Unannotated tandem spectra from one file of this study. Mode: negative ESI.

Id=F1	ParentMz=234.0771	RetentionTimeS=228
ProductMz & rel_int \\
234.077 & 100 \\
END

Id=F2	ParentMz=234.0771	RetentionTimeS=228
ProductMz & rel_int \\
190.087 & 100 \\
END

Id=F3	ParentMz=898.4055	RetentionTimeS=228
ProductMz & rel_int \\
171.077 & 4 \\
202.079 & 6 \\
551.272 & 11 \\
835.409 & 58 \\
836.412 & 8 \\
898.404 & 100 \\
END

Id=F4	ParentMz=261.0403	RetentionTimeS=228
ProductMz & rel_int \\
261.040 & 100 \\
END

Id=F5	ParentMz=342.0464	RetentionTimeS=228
ProductMz & rel_int \\
342.046 & 100 \\
END

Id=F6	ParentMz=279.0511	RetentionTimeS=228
ProductMz & rel_int \\
279.051 & 100 \\
END

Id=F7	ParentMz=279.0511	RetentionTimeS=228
ProductMz & rel_int \\
261.040 & 100 \\
END

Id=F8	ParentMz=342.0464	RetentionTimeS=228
ProductMz & rel_int \\
61.988 & 100 \\
202.079 & 20 \\
261.040 & 25 \\
279.051 & 44 \\
END

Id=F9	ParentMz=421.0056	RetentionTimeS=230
ProductMz & rel_int \\
421.006 & 100 \\
END

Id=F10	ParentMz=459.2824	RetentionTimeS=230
ProductMz & rel_int \\
459.282 & 100 \\
END

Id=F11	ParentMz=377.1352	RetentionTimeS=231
ProductMz & rel_int \\
377.135 & 100 \\
END

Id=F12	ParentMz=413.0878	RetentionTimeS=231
ProductMz & rel_int \\
413.088 & 100 \\
END

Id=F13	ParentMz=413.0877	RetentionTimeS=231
ProductMz & rel_int \\
413.087 & 100 \\
END

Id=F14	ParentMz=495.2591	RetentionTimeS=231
ProductMz & rel_int \\
495.259 & 100 \\
END

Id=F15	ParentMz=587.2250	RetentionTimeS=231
ProductMz & rel_int \\
587.225 & 100 \\
END

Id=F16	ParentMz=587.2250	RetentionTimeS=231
ProductMz & rel_int \\
111.009 & 4 \\
175.027 & 6 \\
178.051 & 5 \\
202.079 & 5 \\
240.088 & 4 \\
280.119 & 5 \\
342.119 & 9 \\
518.155 & 13 \\
587.225 & 100 \\
END

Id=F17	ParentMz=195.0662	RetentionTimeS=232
ProductMz & rel_int \\
151.077 & 39 \\
195.066 & 100 \\
END

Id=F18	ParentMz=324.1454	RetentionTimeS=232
ProductMz & rel_int \\
324.145 & 100 \\
END

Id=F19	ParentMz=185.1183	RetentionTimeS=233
ProductMz & rel_int \\
185.118 & 100 \\
END

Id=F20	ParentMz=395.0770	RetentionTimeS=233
ProductMz & rel_int \\
395.077 & 100 \\
END

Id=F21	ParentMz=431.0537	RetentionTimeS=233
ProductMz & rel_int \\
431.054 & 100 \\
END

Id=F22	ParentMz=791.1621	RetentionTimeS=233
ProductMz & rel_int \\
791.162 & 100 \\
END

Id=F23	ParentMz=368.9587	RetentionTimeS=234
ProductMz & rel_int \\
61.988 & 100 \\
202.079 & 5 \\
305.151 & 5 \\
305.963 & 6 \\
END

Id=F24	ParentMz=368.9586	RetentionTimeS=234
ProductMz & rel_int \\
61.988 & 100 \\
202.079 & 11 \\
305.963 & 8 \\
END

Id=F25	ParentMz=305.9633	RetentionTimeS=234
ProductMz & rel_int \\
305.963 & 100 \\
END

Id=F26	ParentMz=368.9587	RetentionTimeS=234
ProductMz & rel_int \\
61.988 & 100 \\
202.079 & 11 \\
305.964 & 8 \\
END

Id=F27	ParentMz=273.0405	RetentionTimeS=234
ProductMz & rel_int \\
273.041 & 100 \\
END

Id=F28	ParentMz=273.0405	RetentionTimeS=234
ProductMz & rel_int \\
202.079 & 6 \\
273.040 & 100 \\
END

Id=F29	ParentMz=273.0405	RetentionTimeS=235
ProductMz & rel_int \\
244.038 & 1 \\
273.041 & 100 \\
END

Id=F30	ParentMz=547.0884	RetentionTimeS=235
ProductMz & rel_int \\
547.089 & 100 \\
END

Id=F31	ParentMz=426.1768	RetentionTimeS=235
ProductMz & rel_int \\
426.177 & 100 \\
END

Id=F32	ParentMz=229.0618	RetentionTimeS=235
ProductMz & rel_int \\
229.062 & 100 \\
END

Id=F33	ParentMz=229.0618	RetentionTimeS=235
ProductMz & rel_int \\
185.072 & 100 \\
229.062 & 28 \\
END

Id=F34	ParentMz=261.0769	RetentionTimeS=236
ProductMz & rel_int \\
261.077 & 100 \\
END

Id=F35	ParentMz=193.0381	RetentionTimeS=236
ProductMz & rel_int \\
150.032 & 4 \\
165.043 & 5 \\
175.027 & 16 \\
193.038 & 100 \\
END

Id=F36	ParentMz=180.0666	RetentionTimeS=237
ProductMz & rel_int \\
179.071 & 100 \\
180.067 & 24 \\
180.075 & 11 \\
END

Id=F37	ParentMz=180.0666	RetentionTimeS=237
ProductMz & rel_int \\
59.014 & 85 \\
71.014 & 77 \\
89.024 & 38 \\
101.024 & 45 \\
134.061 & 34 \\
137.056 & 56 \\
165.051 & 100 \\
END

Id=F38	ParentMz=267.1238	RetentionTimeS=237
ProductMz & rel_int \\
267.124 & 100 \\
END

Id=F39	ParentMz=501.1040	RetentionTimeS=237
ProductMz & rel_int \\
501.104 & 100 \\
END

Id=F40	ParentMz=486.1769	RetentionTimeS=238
ProductMz & rel_int \\
486.177 & 100 \\
END

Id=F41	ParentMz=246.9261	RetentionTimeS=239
ProductMz & rel_int \\
126.905 & 34 \\
202.079 & 5 \\
246.926 & 100 \\
END

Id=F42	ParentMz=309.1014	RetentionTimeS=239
ProductMz & rel_int \\
309.101 & 100 \\
END

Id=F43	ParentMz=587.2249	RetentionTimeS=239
ProductMz & rel_int \\
587.225 & 100 \\
END

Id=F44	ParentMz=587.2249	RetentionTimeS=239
ProductMz & rel_int \\
175.028 & 5 \\
178.051 & 11 \\
342.119 & 14 \\
518.155 & 16 \\
587.225 & 100 \\
END

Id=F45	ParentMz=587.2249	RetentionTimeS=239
ProductMz & rel_int \\
518.155 & 20 \\
587.224 & 100 \\
END

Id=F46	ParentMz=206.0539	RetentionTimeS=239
ProductMz & rel_int \\
205.051 & 100 \\
206.054 & 12 \\
END

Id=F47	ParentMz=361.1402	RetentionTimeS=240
ProductMz & rel_int \\
361.140 & 100 \\
END

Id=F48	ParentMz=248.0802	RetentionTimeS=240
ProductMz & rel_int \\
248.080 & 100 \\
END

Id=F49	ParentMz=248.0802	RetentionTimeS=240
ProductMz & rel_int \\
176.035 & 5 \\
177.043 & 7 \\
202.079 & 6 \\
204.054 & 85 \\
230.069 & 19 \\
248.080 & 100 \\
END

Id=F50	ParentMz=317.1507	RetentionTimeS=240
ProductMz & rel_int \\
202.079 & 5 \\
204.054 & 36 \\
230.070 & 15 \\
248.080 & 100 \\
317.153 & 3 \\
END

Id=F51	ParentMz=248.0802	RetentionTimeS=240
ProductMz & rel_int \\
176.036 & 34 \\
177.043 & 20 \\
202.079 & 10 \\
203.047 & 10 \\
204.054 & 100 \\
230.070 & 20 \\
248.081 & 54 \\
END
